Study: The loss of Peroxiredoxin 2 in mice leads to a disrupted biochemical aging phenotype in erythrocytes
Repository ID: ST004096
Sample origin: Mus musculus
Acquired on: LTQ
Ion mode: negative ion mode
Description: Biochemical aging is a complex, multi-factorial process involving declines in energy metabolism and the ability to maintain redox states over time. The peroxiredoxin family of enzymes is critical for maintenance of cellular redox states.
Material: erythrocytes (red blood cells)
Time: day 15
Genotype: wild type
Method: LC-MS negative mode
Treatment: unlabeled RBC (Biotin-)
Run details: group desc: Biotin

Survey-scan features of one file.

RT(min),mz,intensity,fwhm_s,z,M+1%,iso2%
5.14,742.2,7.3e4,2,1,43,15
5.14,370.9,2.8e4,2,-,-,-
5.15,376.0,1.6e4,1,-,-,-
5.16,362.8,3.4e4,3,-,-,-
5.17,367.3,7.9e4,3,1,20,-
5.17,378.1,1.9e4,3,-,-,-
5.19,402.2,2.6e4,2,-,-,-
5.19,463.8,2.3e4,2,1,36,-
5.19,305.3,1.6e4,2,-,-,-
5.21,381.3,3.3e5,2,1,23,5
5.21,222.4,2.1e4,2,-,-,-
5.21,199.2,4.0e5,2,1,16,-
5.23,646.1,1.8e5,2,1,42,-
5.23,632.1,4.2e4,2,1,29,7
5.23,359.2,2.0e4,2,-,-,-
5.23,322.4,1.8e4,1,-,-,-
5.23,235.2,1.6e4,2,-,-,-
5.24,387.1,2.0e4,2,-,-,-
5.25,456.5,2.6e5,2,1,16,7
5.25,412.9,6.0e4,2,1,25,13
5.25,455.4,3.1e4,2,-,-,-
5.25,326.3,1.9e4,2,-,-,-
5.26,395.4,4.3e4,3,-,-,-
5.26,265.2,3.2e4,2,-,-,-
5.26,417.1,2.9e4,2,1,36,-
5.26,453.3,2.2e4,2,-,-,-
5.26,397.3,2.2e4,2,-,-,-
5.26,327.2,1.8e4,1,-,-,-
5.26,412.3,1.8e4,2,-,-,-
5.26,297.3,8.4e4,3,1,26,-
5.26,296.3,6.9e4,2,-,-,-
5.26,250.4,2.5e4,3,-,-,-
5.27,225.2,5.0e4,3,1,18,-
5.28,213.2,4.4e7,2,1,14,1
5.28,426.9,2.6e6,2,1,21,3
5.28,258.9,5.5e5,2,1,16,5
5.28,272.8,4.5e4,2,-,-,-
5.28,282.3,3.5e4,2,-,-,-
5.28,314.3,3.2e4,2,-,-,-
5.28,134.2,3.1e4,4,-,-,-
5.28,819.2,2.6e4,2,-,-,-
5.28,396.4,2.5e4,5,-,-,-
5.28,375.2,2.4e4,2,-,-,-
5.28,208.1,2.4e4,2,-,-,-
5.28,287.1,2.1e4,3,-,-,-
5.28,132.1,1.9e4,2,-,-,-
5.28,880.0,1.9e4,5,-,-,-
5.28,765.5,1.6e4,2,-,-,-
5.28,263.1,1.6e4,3,-,-,-
5.29,426.1,2.3e5,2,-,-,-
5.29,310.3,7.0e4,2,-,-,-
5.29,328.4,3.5e4,2,-,-,-
5.29,818.1,2.9e4,17,-,-,-
5.29,410.4,2.4e4,4,-,-,-
5.29,273.9,2.3e4,2,-,-,-
5.29,475.3,2.1e4,5,-,-,-
5.29,375.4,1.9e4,6,-,-,-
5.29,337.7,1.9e4,2,-,-,-
5.29,810.7,1.8e4,2,-,-,-
5.29,424.7,1.7e4,4,-,-,-
5.29,387.1,1.6e4,2,-,-,-
5.29,377.9,1.6e4,2,-,-,-
5.30,277.2,1.8e5,2,-,-,-
5.30,338.9,1.4e5,2,-,-,-
5.30,299.3,1.0e5,2,1,31,-
5.30,446.4,5.5e4,2,-,-,-
5.30,447.3,3.2e4,3,-,-,-
5.30,512.7,2.5e4,2,-,-,-
5.30,340.4,2.1e4,4,-,-,-
5.30,274.5,1.6e4,4,-,-,-
5.30,399.1,5.8e4,2,-,-,-
5.30,359.2,4.7e4,3,-,-,-
5.30,547.3,1.9e4,2,-,-,-
5.30,439.3,1.7e4,4,-,-,-
5.30,267.3,1.6e4,3,-,-,-
5.31,409.4,6.6e4,2,-,-,-
5.31,383.1,2.8e4,2,-,-,-
5.32,385.2,8.9e4,2,1,21,-
5.32,372.8,7.4e4,3,1,19,-
5.32,175.0,2.1e4,10,-,-,-
5.32,456.3,1.9e4,2,-,-,-
5.33,311.2,1.6e5,2,1,21,17
5.33,324.4,3.3e4,1,-,-,-
5.33,303.4,2.3e4,2,-,-,-
5.33,389.1,1.7e4,2,-,-,-
5.33,233.2,1.6e4,2,-,-,-
5.33,423.3,2.7e4,3,-,-,-
5.33,832.8,1.9e4,3,-,-,-
5.34,507.5,1.1e5,3,-,-,-
5.34,421.4,6.4e4,1,-,-,-
5.34,468.1,5.4e4,1,1,47,-
5.34,467.5,4.1e4,3,-,-,-
5.34,239.3,3.8e4,2,-,-,-
5.34,321.3,2.4e4,3,-,-,-
5.34,285.3,2.3e4,5,-,-,-
5.34,295.3,1.9e4,3,-,-,-
5.34,397.2,1.6e4,2,-,-,-
5.34,254.4,1.3e7,1,1,15,2
5.34,253.5,3.9e6,1,-,-,-
5.34,252.5,7.9e5,1,-,-,-
5.34,508.3,2.9e5,1,-,-,-
5.34,251.5,1.9e5,1,-,-,-
5.34,300.2,1.2e5,1,-,-,-
5.34,250.6,6.3e4,1,-,-,-
5.34,506.3,4.8e4,2,-,-,-
5.34,249.4,2.7e4,2,-,-,-
5.34,511.3,2.6e4,1,-,-,-
5.34,150.2,1.9e4,15,-,-,-
5.35,291.3,1.1e5,2,1,26,-
5.35,338.3,2.9e4,5,-,-,-
5.35,481.2,2.4e4,2,-,-,-
5.35,298.3,1.6e4,3,-,-,-
5.36,227.3,1.9e6,1,1,13,2
5.36,352.8,1.5e5,2,-,-,-
5.36,455.1,2.7e4,2,1,39,-
5.36,273.0,2.6e4,2,-,-,-
5.36,354.8,2.0e4,2,-,-,-
5.36,497.3,1.6e4,3,-,-,-
5.36,277.2,1.7e5,2,1,21,-
5.36,217.1,2.2e4,1,-,-,-
5.36,372.5,2.1e4,3,-,-,-
5.36,111.5,1.8e4,3,-,-,-
5.36,516.8,1.6e4,2,-,-,-
5.37,301.3,2.5e5,2,-,-,-
5.37,248.2,2.5e4,2,-,-,-
5.37,325.3,2.2e5,2,1,19,-
5.37,106.7,8.4e4,3,-,-,-
5.37,386.8,6.2e4,2,1,21,-
5.37,293.3,3.1e4,5,-,-,-
5.37,437.5,2.1e4,2,-,-,-
5.37,265.3,1.7e4,2,-,-,-
5.38,568.2,6.0e4,2,1,34,-
5.39,544.2,1.4e5,1,1,29,12
5.39,457.1,1.9e4,3,-,-,-
5.39,453.4,1.6e4,3,-,-,-
5.39,619.4,4.2e4,1,1,57,-
5.40,253.3,6.1e5,2,-,-,-
5.40,366.9,6.6e4,2,-,-,-
5.40,271.3,3.5e4,3,1,30,-
5.40,355.1,2.3e4,3,-,-,-
5.40,429.3,2.2e4,1,1,42,-
5.40,270.4,4.7e4,2,-,-,-
5.41,398.9,3.1e4,3,1,35,-
5.41,507.3,1.7e4,3,-,-,-
5.42,241.3,7.5e5,3,1,17,4
5.42,481.3,4.1e5,1,1,37,7
5.42,327.3,3.3e5,1,1,24,-
5.42,372.6,1.8e4,4,-,-,-
5.42,303.3,2.0e6,1,1,21,6
5.42,343.3,4.5e4,2,1,28,-
5.42,348.6,4.4e4,1,-,-,-
5.42,106.3,4.4e4,10,-,-,-
5.42,349.3,3.6e4,1,-,-,-
5.42,582.7,3.3e4,1,-,-,-
5.42,394.3,2.5e4,2,-,-,-
5.42,396.3,2.3e4,2,-,-,-
5.42,607.8,2.2e4,3,1,21,-
5.42,606.3,1.6e4,1,-,-,-
5.43,279.3,1.1e6,1,1,18,-
5.43,339.3,1.5e5,2,1,22,11
5.43,400.7,3.6e4,2,-,-,-
5.43,670.5,1.6e4,1,-,-,-
5.43,330.6,5.0e4,3,-,-,-
5.43,252.6,2.6e4,4,-,-,-
5.43,315.3,2.1e4,3,-,-,-
5.44,354.8,1.8e4,3,-,-,-
5.44,440.3,1.6e4,3,-,-,-
5.45,267.3,1.2e5,2,1,21,-
5.45,471.3,1.7e4,2,-,-,-
5.45,329.3,1.2e5,1,-,-,-
5.45,320.6,2.1e4,3,-,-,-
5.45,291.0,1.8e4,3,-,-,-
5.46,288.9,4.1e4,2,1,15,-
5.47,286.5,9.2e5,1,1,15,-
5.47,285.5,2.1e5,1,-,-,-
5.47,489.3,2.0e5,1,1,38,15
5.47,284.4,5.1e4,2,-,-,-
5.47,381.3,2.8e4,3,1,40,29
5.47,522.2,2.5e4,2,-,-,-
5.47,380.4,2.3e4,3,-,-,-
5.47,305.4,2.4e5,1,1,17,-
5.47,221.2,6.4e4,1,1,21,-
5.47,229.3,3.4e4,1,-,-,-
5.47,175.0,2.3e4,15,-,-,-
5.48,255.3,9.6e6,2,1,17,1
5.48,510.9,4.8e5,2,1,31,6
5.48,301.0,1.6e5,2,1,17,-
5.48,510.2,9.6e4,2,-,-,-
5.48,403.4,8.6e4,15,-,-,-
5.48,402.3,3.7e4,3,-,-,-
5.48,818.2,2.2e4,6,-,-,-
5.48,790.5,2.1e4,8,-,-,-
5.48,473.4,1.2e6,2,1,35,5
5.48,534.6,1.2e5,2,1,40,-
5.48,509.3,3.5e4,3,-,-,-
5.48,536.0,2.4e4,3,1,43,-
5.48,529.2,2.0e4,2,-,-,-
5.48,469.2,2.0e4,2,-,-,-
5.48,378.3,2.0e4,2,-,-,-
5.50,517.5,1.9e4,11,-,-,-
